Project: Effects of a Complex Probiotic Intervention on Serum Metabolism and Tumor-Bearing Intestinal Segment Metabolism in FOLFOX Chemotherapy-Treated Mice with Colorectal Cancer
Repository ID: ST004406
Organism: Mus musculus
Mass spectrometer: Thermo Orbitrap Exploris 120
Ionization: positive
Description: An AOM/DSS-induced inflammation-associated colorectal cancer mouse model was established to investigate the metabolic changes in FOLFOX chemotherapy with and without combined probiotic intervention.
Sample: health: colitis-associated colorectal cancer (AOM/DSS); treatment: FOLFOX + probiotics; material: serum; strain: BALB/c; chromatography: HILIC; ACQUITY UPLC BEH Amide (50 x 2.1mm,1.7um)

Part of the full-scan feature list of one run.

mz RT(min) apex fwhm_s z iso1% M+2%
226.082 1.43 1.4e6 6 1 11 -
89.514 1.43 1.4e6 7 - - -
430.380 1.43 4.1e5 11 - - -
1115.083 1.43 1.6e5 7 - - -
187.225 1.43 1.3e5 18 - - -
498.058 1.43 1.0e5 6 - - -
821.652 1.44 3.7e5 15 - - -
86.175 1.44 2.5e5 13 - - -
819.738 1.44 1.5e5 18 - - -
713.003 1.44 1.4e5 7 - - -
831.637 1.45 1.9e6 15 1 49 -
89.290 1.45 5.0e5 11 - - -
1086.749 1.45 3.3e5 5 - - -
801.588 1.45 2.6e5 12 1 64 -
132.102 1.45 2.1e5 27 - - -
981.410 1.45 1.8e5 5 - - -
820.404 1.45 1.7e5 7 - - -
759.223 1.45 1.2e5 11 - - -
827.603 1.46 5.5e5 15 - - -
89.402 1.46 2.2e5 13 - - -
558.051 1.46 1.3e5 5 - - -
90.186 1.47 9.7e5 4 - - -
846.597 1.47 2.6e5 12 - - -
805.544 1.47 2.3e5 10 - - -
773.557 1.47 1.9e5 10 - - -
729.632 1.47 9.0e4 4 - - -
102.128 1.49 2.6e6 10 - - -
808.563 1.49 3.0e5 9 - - -
826.687 1.49 1.7e5 11 - - -
198.062 1.50 2.0e6 5 1 8 -
412.342 1.50 2.4e5 11 - - -
203.015 1.50 2.2e5 7 - - -
825.589 1.50 1.9e5 10 1 76 -
447.330 1.50 1.5e5 9 - - -
159.051 1.51 3.2e6 5 - - -
835.667 1.51 2.7e6 15 1 53 17
89.514 1.51 1.7e6 9 - - -
78.399 1.51 1.1e6 4 - - -
116.045 1.51 9.9e5 6 - - -
414.358 1.51 7.2e5 11 1 42 -
819.639 1.51 3.3e5 15 1 55 -
822.656 1.51 2.2e5 15 - - -
999.743 1.51 1.7e5 9 - - -
181.033 1.51 1.6e5 3 - - -
840.701 1.51 1.4e5 9 - - -
147.092 1.51 1.3e5 3 - - -
847.598 1.51 1.1e5 7 - - -
92.852 1.51 1.1e5 5 - - -
89.849 1.52 2.0e6 11 - - -
779.605 1.52 2.0e6 14 - - -
90.410 1.52 1.8e6 5 - - -
89.625 1.52 8.4e5 13 - - -
176.078 1.52 2.8e5 5 - - -
102.055 1.52 2.0e5 33 - - -
980.745 1.52 1.9e5 13 - - -
124.087 1.52 1.5e5 4 - - -
492.417 1.52 1.1e5 3 - - -
86.623 1.52 9.6e4 5 - - -
829.619 1.53 1.3e6 15 1 55 -
845.594 1.53 4.0e5 12 - - -
791.604 1.53 2.8e5 12 1 52 -
812.594 1.53 1.2e5 4 - - -
201.911 1.53 8.2e4 5 - - -
166.072 1.54 1.4e6 6 - - -
116.107 1.54 4.6e5 3 - - -
851.637 1.54 2.6e5 9 - - -
313.139 1.54 1.3e5 3 - - -
126.055 1.54 1.1e5 7 - - -
70.065 1.54 1.1e5 5 - - -
844.579 1.54 1.1e5 9 - - -
780.609 1.55 1.1e6 13 - - -
422.326 1.55 7.8e5 10 1 29 -
827.703 1.55 3.3e5 13 1 61 -
908.745 1.55 1.6e5 6 - - -
92.629 1.55 1.4e5 13 - - -
871.578 1.55 1.4e5 6 - - -
132.455 1.55 7.8e4 7 - - -
90.410 1.56 2.3e6 7 - - -
90.521 1.56 1.2e6 10 - - -
793.622 1.56 5.3e5 11 1 51 26
825.684 1.56 2.4e5 13 - - -
999.078 1.56 2.1e5 7 - - -
472.555 1.56 1.5e5 23 - - -
820.070 1.56 1.3e5 6 - - -
976.084 1.56 1.2e5 9 - - -
741.098 1.56 8.6e4 5 - - -
90.186 1.57 1.9e6 9 - - -
90.297 1.57 9.6e5 10 - - -
271.092 1.57 7.0e5 6 - - -
802.687 1.57 5.8e5 12 - - -
464.386 1.57 3.6e5 10 1 34 -
90.633 1.57 2.6e5 11 - - -
99.092 1.57 2.0e5 13 - - -
285.037 1.57 9.9e4 6 - - -
392.051 1.57 9.6e4 4 - - -
78.175 1.58 9.0e5 4 - - -
133.072 1.58 3.3e5 5 - - -
712.569 1.58 1.8e5 9 - - -
720.608 1.58 1.7e5 10 - - -
88.853 1.58 1.6e5 9 - - -
981.411 1.58 1.5e5 3 - - -
80.948 1.58 1.4e5 10 - - -
852.644 1.58 1.3e5 8 - - -
580.361 1.58 1.1e5 9 - - -
744.551 1.58 1.0e5 6 - - -
394.295 1.60 1.3e6 9 1 20 -
81.066 1.60 1.1e6 3 - - -
797.653 1.60 1.1e6 13 - - -
87.407 1.60 3.0e5 10 - - -
849.625 1.60 1.9e5 10 1 58 -
88.021 1.60 1.1e5 17 - - -
343.041 1.60 9.4e4 7 - - -
78.399 1.61 2.7e6 10 - - -
801.682 1.61 1.3e6 13 - - -
78.511 1.61 1.0e6 7 - - -
87.295 1.61 6.4e5 11 - - -
705.653 1.61 3.2e5 5 - - -
789.675 1.61 3.2e5 14 - - -
89.962 1.61 2.2e5 7 - - -
552.560 1.61 2.0e5 3 - - -
1114.086 1.61 1.4e5 5 1 111 -
706.513 1.61 1.4e5 5 - - -
1118.575 1.61 1.4e5 8 - - -
482.404 1.61 1.4e5 3 - - -
714.029 1.61 1.3e5 7 - - -
290.002 1.61 9.9e4 3 - - -
132.899 1.61 9.6e4 4 - - -
78.287 1.62 8.6e5 3 - - -
705.524 1.62 2.3e5 5 - - -
78.622 1.62 2.1e5 9 - - -
384.310 1.62 1.8e5 5 - - -
1087.418 1.62 1.6e5 7 - - -
86.847 1.62 1.5e5 8 - - -
709.602 1.62 1.4e5 5 - - -
396.311 1.63 2.5e6 11 1 21 -
87.071 1.63 4.6e5 9 - - -
130.065 1.63 3.9e5 5 - - -
386.326 1.63 3.2e5 8 - - -
977.086 1.63 1.8e5 7 - - -
199.180 1.63 1.2e5 7 - - -
81.177 1.64 9.3e5 4 - - -
302.088 1.64 7.6e5 13 - - -
114.055 1.64 1.8e5 13 - - -
81.290 1.65 2.7e6 4 - - -
130.050 1.65 3.4e5 6 - - -
774.656 1.65 2.0e5 9 - - -
102.128 1.66 2.4e6 6 - - -
168.032 1.66 3.0e5 3 - - -
81.401 1.67 2.4e6 4 - - -
128.071 1.67 5.5e5 11 - - -
118.032 1.67 5.2e5 13 - - -
677.561 1.68 3.2e6 3 1 43 -
769.561 1.68 3.2e6 5 - - -
767.542 1.68 1.7e6 3 1 47 -
773.652 1.68 1.4e6 3 - - -
771.638 1.68 1.3e6 8 1 70 -
827.662 1.68 1.1e6 13 1 73 -
80.618 1.68 1.1e6 4 - - -
84.181 1.68 1.0e6 5 - - -
808.581 1.68 1.0e6 12 - - -
83.957 1.68 6.4e5 3 - - -
536.406 1.68 5.3e5 5 - - -
84.292 1.68 4.8e5 4 - - -
87.183 1.68 4.0e5 7 - - -
76.618 1.69 2.1e6 3 - - -
751.575 1.69 2.1e6 4 1 65 -
708.594 1.69 1.4e6 9 - - -
80.842 1.69 1.2e6 3 - - -
1079.860 1.69 9.8e5 3 - - -
392.279 1.69 9.0e5 7 - - -
358.295 1.69 8.9e5 4 - - -
82.393 1.69 8.9e5 7 - - -
781.551 1.69 8.4e5 3 - - -
115.087 1.69 7.2e5 6 - - -
749.557 1.69 6.5e5 3 - - -
81.064 1.71 9.8e5 3 - - -
81.513 1.71 9.4e5 3 - - -
79.733 1.72 1.1e6 7 - - -
1084.822 1.72 8.5e5 3 - - -
610.185 1.72 6.2e5 11 - - -
739.511 1.73 2.5e6 8 1 54 -
1065.851 1.73 2.3e6 6 2 135 -
714.564 1.73 2.1e6 6 - - -
176.019 1.73 2.0e6 6 - - -
80.618 1.73 1.3e6 5 - - -
811.604 1.73 1.1e6 13 - - -
176.146 1.73 7.4e5 7 - - -
570.456 1.73 6.6e5 5 - - -
79.844 1.73 5.2e5 6 - - -
175.766 1.73 4.0e5 5 - - -
175.641 1.73 4.0e5 4 - - -
596.345 1.74 2.5e6 3 - - -
77.950 1.74 2.3e6 7 - - -
76.730 1.74 2.1e6 7 - - -
687.543 1.74 1.9e6 7 - - -
1073.834 1.74 1.9e6 7 2 118 -
175.896 1.74 1.6e6 8 - - -
1067.353 1.74 1.3e6 5 - - -
175.891 1.74 8.8e5 7 - - -
155.174 1.74 7.1e5 4 - - -
